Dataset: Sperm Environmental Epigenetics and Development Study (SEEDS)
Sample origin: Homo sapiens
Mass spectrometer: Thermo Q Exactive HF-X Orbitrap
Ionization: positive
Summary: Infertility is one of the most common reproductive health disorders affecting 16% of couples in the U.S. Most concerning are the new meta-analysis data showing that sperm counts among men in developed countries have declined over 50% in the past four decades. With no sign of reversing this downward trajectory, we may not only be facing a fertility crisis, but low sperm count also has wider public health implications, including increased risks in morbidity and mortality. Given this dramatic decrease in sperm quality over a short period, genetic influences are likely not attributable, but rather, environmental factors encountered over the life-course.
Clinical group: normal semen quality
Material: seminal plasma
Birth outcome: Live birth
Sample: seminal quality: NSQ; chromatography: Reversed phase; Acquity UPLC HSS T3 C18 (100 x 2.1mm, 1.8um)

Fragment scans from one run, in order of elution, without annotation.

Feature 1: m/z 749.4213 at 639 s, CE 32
  picco 72.081: 28
  picco 129.102: 20
  picco 187.108: 106
  picco 215.103: 22
  picco 375.209: 27
  picco 379.185: 21
  picco 397.197: 999
  picco 693.397: 57
  picco 695.347: 21
  picco 713.358: 24

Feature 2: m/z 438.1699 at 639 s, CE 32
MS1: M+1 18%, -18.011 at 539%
  picco 55.935: 114
  picco 72.938: 58
  picco 222.034: 71
  picco 296.072: 80
  picco 309.078: 94
  picco 344.110: 115
  picco 362.121: 123
  picco 374.171: 377
  picco 388.136: 374
  picco 391.177: 73
  picco 392.182: 999
  picco 406.145: 231
  picco 410.193: 100
  picco 420.160: 67

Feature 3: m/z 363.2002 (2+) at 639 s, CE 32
  picco 159.117: 73
  picco 201.128: 67
  picco 257.154: 57
  picco 281.189: 68
  picco 299.201: 378
  picco 300.203: 65
  picco 317.213: 351
  picco 331.111: 167
  picco 349.120: 195
  picco 373.169: 405
  picco 374.171: 74
  picco 391.179: 999
  picco 392.181: 127
  picco 409.191: 86

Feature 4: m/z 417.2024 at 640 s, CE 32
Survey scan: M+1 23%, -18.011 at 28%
  picco 161.134: 41
  picco 267.098: 75
  picco 285.109: 121
  picco 299.126: 34
  picco 324.129: 33
  picco 361.179: 105
  picco 377.190: 81
  picco 379.186: 622
  picco 381.185: 51
  picco 395.205: 64
  picco 397.197: 999
  picco 397.317: 38
  picco 399.216: 108
  picco 411.218: 36

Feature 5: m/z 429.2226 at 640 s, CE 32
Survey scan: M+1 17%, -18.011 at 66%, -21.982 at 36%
  picco 267.099: 114
  picco 285.108: 188
  picco 299.125: 60
  picco 323.125: 61
  picco 337.139: 42
  picco 345.118: 46
  picco 353.153: 38
  picco 361.175: 106
  picco 377.183: 160
  picco 379.191: 999
  picco 395.203: 115
  picco 397.180: 923
  picco 411.159: 170
  picco 415.154: 226

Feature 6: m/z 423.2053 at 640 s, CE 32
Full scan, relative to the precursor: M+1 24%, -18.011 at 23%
  picco 331.120: 40
  picco 355.158: 82
  picco 373.168: 427
  picco 391.179: 999
  picco 405.188: 24
  picco 409.190: 120

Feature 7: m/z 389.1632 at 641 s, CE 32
  picco 72.937: 33
  picco 145.063: 37
  picco 184.001: 35
  picco 204.993: 43
  picco 220.987: 36
  picco 229.030: 54
  picco 275.066: 28
  picco 281.059: 31
  picco 297.077: 33
  picco 353.141: 88
  picco 357.193: 73
  picco 371.146: 999
  picco 375.203: 137
  picco 387.121: 38

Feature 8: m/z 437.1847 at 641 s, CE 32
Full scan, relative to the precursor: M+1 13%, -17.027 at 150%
  picco 373.171: 371
  picco 391.178: 999
  picco 391.282: 78
  picco 409.185: 118
  picco 410.952: 50

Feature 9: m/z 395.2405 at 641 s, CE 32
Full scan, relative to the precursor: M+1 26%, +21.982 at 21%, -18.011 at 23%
  picco 295.172: 146
  picco 313.179: 214
  picco 361.724: 107
  picco 377.150: 412
  picco 377.229: 999
  picco 381.154: 145

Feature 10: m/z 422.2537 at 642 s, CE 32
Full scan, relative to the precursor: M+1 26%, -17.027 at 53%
  picco 107.074: 102
  picco 195.088: 59
  picco 276.158: 52
  picco 287.882: 55
  picco 322.165: 315
  picco 372.154: 104
  picco 373.165: 105
  picco 390.157: 186
  picco 391.177: 164
  picco 422.253: 999

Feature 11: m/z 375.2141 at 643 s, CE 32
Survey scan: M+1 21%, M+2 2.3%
  picco 357.203: 43
  picco 375.214: 999

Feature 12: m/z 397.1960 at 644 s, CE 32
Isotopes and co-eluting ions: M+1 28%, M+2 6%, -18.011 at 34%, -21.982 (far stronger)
  picco 281.113: 17
  picco 299.121: 9
  picco 303.127: 23
  picco 307.079: 8
  picco 321.138: 13
  picco 329.142: 11
  picco 347.153: 12
  picco 357.199: 10
  picco 365.166: 28
  picco 377.176: 34
  picco 379.187: 76
  picco 383.171: 14
  picco 395.174: 15
  picco 397.196: 999

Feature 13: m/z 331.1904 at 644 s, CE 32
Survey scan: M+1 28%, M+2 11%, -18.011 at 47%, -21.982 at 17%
  picco 117.070: 95
  picco 129.070: 108
  picco 131.086: 98
  picco 143.086: 101
  picco 159.081: 160
  picco 171.081: 131
  picco 173.096: 109
  picco 187.113: 102
  picco 219.118: 98
  picco 229.123: 97
  picco 237.128: 163
  picco 295.170: 186
  picco 299.200: 192
  picco 313.181: 999

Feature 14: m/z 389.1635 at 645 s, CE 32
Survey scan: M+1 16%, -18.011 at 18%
  picco 56.965: 35
  picco 165.024: 20
  picco 167.038: 28
  picco 183.033: 29
  picco 184.002: 69
  picco 185.011: 39
  picco 185.048: 30
  picco 203.022: 28
  picco 235.064: 32
  picco 327.126: 38
  picco 331.104: 36
  picco 353.140: 108
  picco 357.193: 23
  picco 371.152: 999

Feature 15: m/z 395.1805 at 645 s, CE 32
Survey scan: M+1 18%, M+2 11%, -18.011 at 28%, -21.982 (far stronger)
  picco 92.912: 25
  picco 116.991: 34
  picco 164.040: 21
  picco 249.166: 37
  picco 294.170: 38
  picco 295.172: 96
  picco 301.111: 49
  picco 302.795: 29
  picco 355.189: 34
  picco 363.138: 42
  picco 377.167: 418
  picco 381.159: 47
  picco 395.176: 999

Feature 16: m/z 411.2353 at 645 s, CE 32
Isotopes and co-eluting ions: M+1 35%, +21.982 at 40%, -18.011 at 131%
  picco 55.990: 18
  picco 140.134: 19
  picco 265.060: 24
  picco 285.109: 28
  picco 335.095: 53
  picco 361.176: 34
  picco 379.191: 122
  picco 393.134: 58
  picco 397.203: 115
  picco 411.241: 999

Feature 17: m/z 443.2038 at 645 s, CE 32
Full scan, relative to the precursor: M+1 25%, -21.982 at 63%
  picco 141.941: 50
  picco 191.004: 45
  picco 250.317: 47
  picco 302.800: 47
  picco 361.123: 53
  picco 371.137: 68
  picco 379.144: 87
  picco 389.145: 149
  picco 397.143: 83
  picco 407.151: 110
  picco 423.151: 82
  picco 425.152: 108
  picco 443.199: 999

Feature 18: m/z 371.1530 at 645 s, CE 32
  picco 56.965: 88
  picco 225.044: 80
  picco 283.132: 126
  picco 315.096: 75
  picco 353.172: 999

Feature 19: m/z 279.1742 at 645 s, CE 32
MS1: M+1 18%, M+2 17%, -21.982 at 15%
  picco 84.960: 99
  picco 133.066: 56
  picco 143.881: 45
  picco 149.023: 379
  picco 167.087: 46
  picco 181.101: 50
  picco 208.884: 104
  picco 232.924: 75
  picco 233.072: 50
  picco 235.147: 46
  picco 247.011: 46
  picco 251.082: 42
  picco 261.163: 101
  picco 279.170: 999

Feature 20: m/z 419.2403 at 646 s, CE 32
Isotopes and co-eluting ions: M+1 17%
  picco 229.129: 19
  picco 257.795: 19
  picco 323.164: 25
  picco 329.100: 21
  picco 365.179: 40
  picco 369.139: 30
  picco 383.196: 40
  picco 387.140: 122
  picco 388.143: 24
  picco 401.229: 109
  picco 405.154: 22
  picco 419.244: 999

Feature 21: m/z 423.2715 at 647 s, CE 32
  picco 69.070: 21
  picco 255.138: 24
  picco 333.131: 27
  picco 341.212: 21
  picco 351.198: 50
  picco 355.156: 34
  picco 369.206: 176
  picco 373.168: 183
  picco 387.217: 49
  picco 391.179: 552
  picco 405.178: 22
  picco 405.257: 99
  picco 409.189: 81
  picco 423.276: 999

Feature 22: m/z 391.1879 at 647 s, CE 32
  picco 56.965: 31
  picco 149.024: 35
  picco 209.047: 28
  picco 227.058: 42
  picco 248.072: 42
  picco 249.080: 251
  picco 266.082: 35
  picco 267.090: 489
  picco 285.102: 68
  picco 329.142: 114
  picco 337.146: 29
  picco 347.152: 43
  picco 355.158: 263
  picco 373.168: 999

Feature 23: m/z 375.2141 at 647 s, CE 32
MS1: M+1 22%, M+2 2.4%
  picco 357.204: 16
  picco 375.214: 999

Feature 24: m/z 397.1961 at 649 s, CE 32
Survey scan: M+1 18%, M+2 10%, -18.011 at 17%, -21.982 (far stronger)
  picco 357.204: 19
  picco 379.187: 112
  picco 397.197: 999

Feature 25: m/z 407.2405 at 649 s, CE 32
  picco 72.937: 22
  picco 199.022: 59
  picco 265.053: 88
  picco 283.063: 264
  picco 319.085: 20
  picco 337.095: 36
  picco 353.118: 36
  picco 369.115: 24
  picco 371.131: 480
  picco 375.206: 41
  picco 387.125: 27
  picco 389.141: 999
  picco 390.143: 32

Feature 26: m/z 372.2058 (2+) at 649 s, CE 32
  picco 95.086: 83
  picco 107.086: 96
  picco 201.128: 78
  picco 249.078: 90
  picco 275.166: 179
  picco 281.190: 132
  picco 299.200: 966
  picco 300.204: 85
  picco 317.209: 246
  picco 336.185: 171
  picco 355.157: 404
  picco 374.168: 318
  picco 391.179: 999
  picco 392.181: 135

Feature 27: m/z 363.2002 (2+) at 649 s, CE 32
  picco 81.070: 42
  picco 107.085: 41
  picco 275.164: 77
  picco 281.191: 42
  picco 299.201: 316
  picco 300.199: 53
  picco 317.213: 73
  picco 329.141: 40
  picco 336.183: 56
  picco 355.157: 122
  picco 373.168: 999
  picco 374.172: 149
  picco 391.180: 287
  picco 392.180: 41

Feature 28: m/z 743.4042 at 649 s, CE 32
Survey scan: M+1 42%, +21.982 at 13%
  picco 249.079: 53
  picco 267.090: 81
  picco 329.141: 24
  picco 355.158: 50
  picco 373.168: 209
  picco 391.179: 999
  picco 743.403: 36

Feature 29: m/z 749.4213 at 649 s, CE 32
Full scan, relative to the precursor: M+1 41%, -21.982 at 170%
  picco 379.187: 94
  picco 397.196: 999

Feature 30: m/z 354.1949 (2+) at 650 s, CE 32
  picco 81.070: 38
  picco 95.086: 37
  picco 147.081: 39
  picco 171.117: 45
  picco 275.164: 66
  picco 281.191: 38
  picco 299.200: 320
  picco 300.204: 98
  picco 317.213: 71
  picco 318.215: 74
  picco 373.169: 999
  picco 374.173: 155
  picco 391.180: 225
  picco 392.183: 37

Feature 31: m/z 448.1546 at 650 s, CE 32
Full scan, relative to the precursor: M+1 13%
  picco 51.940: 295
  picco 218.150: 244
  picco 248.166: 164
  picco 292.039: 287
  picco 341.086: 216
  picco 346.125: 370
  picco 358.123: 327
  picco 373.074: 156
  picco 384.137: 999
  picco 402.150: 666
  picco 402.303: 452
  picco 416.133: 759
  picco 420.162: 191
  picco 430.149: 472

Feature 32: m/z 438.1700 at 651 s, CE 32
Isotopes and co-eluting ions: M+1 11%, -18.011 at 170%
  picco 55.935: 184
  picco 222.036: 178
  picco 291.068: 147
  picco 296.072: 113
  picco 309.079: 286
  picco 330.092: 251
  picco 348.101: 321
  picco 358.138: 154
  picco 359.093: 187
  picco 374.171: 93
  picco 377.106: 999
  picco 388.136: 690
  picco 392.182: 452
  picco 406.147: 262

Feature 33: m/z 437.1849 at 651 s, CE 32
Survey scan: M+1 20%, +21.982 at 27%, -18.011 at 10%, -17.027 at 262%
  picco 355.163: 54
  picco 373.169: 281
  picco 391.180: 999
  picco 409.192: 161

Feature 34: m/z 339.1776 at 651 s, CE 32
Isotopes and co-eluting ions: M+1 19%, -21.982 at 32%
  picco 95.008: 27
  picco 202.874: 66
  picco 218.869: 53
  picco 220.882: 61
  picco 310.936: 40
  picco 322.952: 65
  picco 339.180: 999

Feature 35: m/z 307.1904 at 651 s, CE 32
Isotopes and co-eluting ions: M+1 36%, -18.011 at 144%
  picco 117.070: 693
  picco 119.085: 464
  picco 131.085: 752
  picco 199.145: 455
  picco 201.164: 438
  picco 218.869: 447
  picco 220.878: 453
  picco 222.884: 478
  picco 229.158: 449
  picco 243.174: 779
  picco 247.168: 434
  picco 271.168: 999
  picco 289.178: 953
  picco 293.102: 453

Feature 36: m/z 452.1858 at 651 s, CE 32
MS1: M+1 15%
  picco 253.720: 417
  picco 388.127: 999
  picco 392.178: 797
  picco 420.155: 731

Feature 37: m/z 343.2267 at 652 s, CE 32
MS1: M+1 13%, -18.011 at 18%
  picco 79.891: 285
  picco 123.043: 370
  picco 159.081: 447
  picco 297.881: 802
  picco 315.889: 845
  picco 325.216: 999

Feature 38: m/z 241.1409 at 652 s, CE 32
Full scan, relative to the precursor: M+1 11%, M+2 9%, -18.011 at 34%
  picco 84.960: 25
  picco 99.080: 30
  picco 105.034: 46
  picco 183.912: 306
  picco 192.983: 25
  picco 196.921: 38
  picco 201.923: 105
  picco 209.069: 34
  picco 209.115: 999
  picco 227.027: 65
  picco 227.937: 112
  picco 229.002: 55
  picco 229.920: 24
  picco 241.143: 681

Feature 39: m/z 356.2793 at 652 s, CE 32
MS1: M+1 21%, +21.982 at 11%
  picco 58.065: 431
  picco 66.000: 19
  picco 81.070: 60
  picco 84.081: 34
  picco 86.097: 63
  picco 109.103: 19
  picco 123.117: 163
  picco 140.144: 89
  picco 167.035: 21
  picco 356.284: 999

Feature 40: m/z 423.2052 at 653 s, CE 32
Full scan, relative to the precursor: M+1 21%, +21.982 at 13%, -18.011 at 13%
  picco 293.112: 58
  picco 302.809: 45
  picco 355.159: 66
  picco 369.205: 54
  picco 373.168: 317
  picco 391.179: 999
  picco 405.188: 92
  picco 409.186: 162
  picco 423.203: 259

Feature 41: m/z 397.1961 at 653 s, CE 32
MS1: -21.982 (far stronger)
  picco 312.217: 54
  picco 327.980: 56
  picco 337.174: 66
  picco 365.163: 48
  picco 379.181: 83
  picco 397.195: 999

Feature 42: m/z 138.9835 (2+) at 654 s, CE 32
  picco 83.212: 999

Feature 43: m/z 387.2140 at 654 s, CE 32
  picco 128.125: 58
  picco 223.180: 53
  picco 285.148: 167
  picco 317.104: 89
  picco 355.187: 979
  picco 369.130: 321
  picco 387.210: 999

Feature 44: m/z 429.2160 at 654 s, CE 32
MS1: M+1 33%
  picco 66.983: 59
  picco 170.075: 61
  picco 209.049: 74
  picco 227.061: 212
  picco 245.067: 268
  picco 397.198: 347
  picco 429.219: 999

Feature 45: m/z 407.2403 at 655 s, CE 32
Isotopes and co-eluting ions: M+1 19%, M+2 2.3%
  picco 302.792: 6
  picco 361.294: 23
  picco 363.143: 9
  picco 371.139: 16
  picco 375.212: 26
  picco 389.141: 17
  picco 389.233: 68
  picco 407.242: 999

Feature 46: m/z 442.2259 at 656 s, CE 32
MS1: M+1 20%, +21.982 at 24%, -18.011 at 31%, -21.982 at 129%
  picco 126.023: 72
  picco 406.201: 136
  picco 424.216: 999
  picco 442.230: 564

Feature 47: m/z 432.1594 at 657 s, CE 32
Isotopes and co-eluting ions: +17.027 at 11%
  picco 55.935: 365
  picco 72.937: 168
  picco 90.947: 182
  picco 223.006: 173
  picco 259.044: 182
  picco 260.051: 485
  picco 277.052: 999
  picco 278.061: 290
  picco 295.065: 162
  picco 333.081: 230
  picco 359.094: 211
  picco 396.144: 217
  picco 414.152: 728
  picco 432.157: 442

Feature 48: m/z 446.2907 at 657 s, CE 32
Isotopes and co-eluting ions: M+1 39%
  picco 146.098: 21
  picco 204.140: 27
  picco 217.147: 113
  picco 232.136: 23
  picco 234.150: 49
  picco 246.153: 27
  picco 263.155: 48
  picco 274.221: 16
  picco 319.219: 36
  picco 400.289: 35
  picco 446.295: 999

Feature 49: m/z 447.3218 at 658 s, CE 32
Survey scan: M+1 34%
  picco 217.147: 191
  picco 218.151: 174
  picco 318.247: 188
  picco 402.299: 999

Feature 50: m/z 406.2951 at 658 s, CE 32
  picco 60.929: 109
  picco 282.062: 145
  picco 348.103: 144
  picco 360.285: 142
  picco 370.136: 284
  picco 371.129: 174
  picco 374.170: 574
  picco 388.141: 999
  picco 389.140: 933
  picco 392.183: 201

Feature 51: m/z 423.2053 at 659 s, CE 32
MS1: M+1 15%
  picco 267.094: 34
  picco 315.127: 33
  picco 329.142: 35
  picco 337.145: 23
  picco 345.170: 29
  picco 355.159: 177
  picco 369.204: 22
  picco 373.169: 976
  picco 373.259: 23
  picco 391.179: 999
  picco 391.296: 32
  picco 405.195: 63
  picco 409.190: 107
  picco 423.209: 156

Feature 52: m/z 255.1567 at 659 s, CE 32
  picco 80.948: 201
  picco 84.960: 999
  picco 123.040: 199
  picco 139.073: 534
  picco 185.132: 234
  picco 195.115: 204
  picco 196.920: 424
  picco 211.028: 209
  picco 212.943: 194
  picco 225.044: 463
  picco 227.023: 553
  picco 237.164: 266
  picco 240.939: 885
  picco 241.037: 838

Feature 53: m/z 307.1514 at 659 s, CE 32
  picco 80.949: 523
  picco 84.959: 600
  picco 131.085: 647
  picco 220.882: 999
  picco 225.122: 816

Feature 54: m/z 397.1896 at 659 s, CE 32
  picco 159.127: 55
  picco 347.149: 83
  picco 357.205: 152
  picco 365.160: 273
  picco 379.187: 999
  picco 383.172: 139

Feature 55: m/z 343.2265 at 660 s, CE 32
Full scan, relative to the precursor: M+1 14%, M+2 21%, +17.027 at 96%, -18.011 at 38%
  picco 93.070: 187
  picco 105.069: 124
  picco 119.086: 190
  picco 131.086: 161
  picco 145.102: 130
  picco 159.115: 118
  picco 169.100: 132
  picco 171.117: 128
  picco 201.127: 156
  picco 297.878: 171
  picco 307.204: 130
  picco 315.884: 141
  picco 325.216: 779
  picco 343.232: 999

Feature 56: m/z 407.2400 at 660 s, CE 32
  picco 107.906: 11
  picco 147.183: 10
  picco 239.783: 12
  picco 371.135: 58
  picco 375.209: 23
  picco 389.138: 165
  picco 407.243: 999

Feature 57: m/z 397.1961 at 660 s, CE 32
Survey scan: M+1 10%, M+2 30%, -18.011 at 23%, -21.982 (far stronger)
  picco 64.007: 24
  picco 365.160: 70
  picco 379.186: 122
  picco 397.194: 999

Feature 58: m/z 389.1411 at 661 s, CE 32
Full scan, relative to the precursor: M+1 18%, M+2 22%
  picco 243.197: 194
  picco 254.203: 137
  picco 282.208: 207
  picco 319.120: 146
  picco 357.197: 228
  picco 371.141: 999

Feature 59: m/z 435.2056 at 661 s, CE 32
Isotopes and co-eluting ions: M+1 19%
  picco 249.078: 29
  picco 267.090: 42
  picco 293.109: 36
  picco 306.889: 20
  picco 311.116: 30
  picco 319.120: 22
  picco 329.179: 31
  picco 347.177: 29
  picco 355.151: 23
  picco 373.171: 70
  picco 399.184: 99
  picco 417.192: 233
  picco 435.212: 999

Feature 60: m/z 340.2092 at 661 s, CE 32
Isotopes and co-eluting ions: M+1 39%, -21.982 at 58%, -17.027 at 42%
  picco 51.737: 54
  picco 100.112: 131
  picco 100.950: 58
  picco 127.627: 53
  picco 212.324: 61
  picco 340.211: 999
